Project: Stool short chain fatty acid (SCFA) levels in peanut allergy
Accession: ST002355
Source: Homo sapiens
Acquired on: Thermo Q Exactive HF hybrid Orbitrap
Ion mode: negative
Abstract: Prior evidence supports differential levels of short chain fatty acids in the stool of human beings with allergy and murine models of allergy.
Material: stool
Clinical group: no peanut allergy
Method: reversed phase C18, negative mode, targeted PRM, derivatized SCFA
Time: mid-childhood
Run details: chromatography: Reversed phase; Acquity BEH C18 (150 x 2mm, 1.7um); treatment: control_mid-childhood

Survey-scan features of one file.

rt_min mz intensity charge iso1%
6.12 244.9849 6.6e3 - -
6.12 252.0985 1.1e4 - -
6.13 242.8742 7.7e3 - -
6.13 151.0389 7.3e3 - -
6.13 366.9303 6.4e3 - -
6.13 203.8436 6.2e3 - -
6.14 345.8638 8.1e3 - -
6.14 426.8479 6.3e3 - -
6.14 156.0654 7.4e3 - -
6.14 196.8938 7.2e3 - -
6.14 373.9048 6.2e3 - -
6.15 174.9963 1.8e4 - -
6.15 168.9478 8.5e3 - -
6.15 432.8648 7.2e3 - -
6.15 470.8856 7.0e3 - -
6.15 200.0095 6.6e3 - -
6.15 314.8734 6.1e3 - -
6.15 265.9101 7.9e3 - -
6.15 155.1429 7.6e3 - -
6.15 220.8705 7.1e3 - -
6.15 239.8961 6.3e3 - -
6.15 322.8926 6.2e3 - -
6.15 246.9229 6.1e3 - -
6.16 201.1124 6.9e3 - -
6.16 223.9015 1.4e4 - -
6.16 339.9079 1.2e4 - -
6.16 384.1093 1.2e4 - -
6.17 333.9148 7.9e3 - -
6.17 229.0711 6.6e3 - -
6.17 236.0671 2.5e4 - -
6.17 406.0912 1.8e4 - -
6.17 174.9145 1.5e4 - -
6.17 423.0072 8.4e3 - -
6.17 299.0630 6.3e3 - -
6.17 368.9190 6.3e3 - -
6.17 179.0340 9.4e3 - -
6.17 209.9182 8.7e3 - -
6.17 389.1011 7.9e3 - -
6.17 162.9072 7.1e3 - -
6.17 306.8771 6.9e3 - -
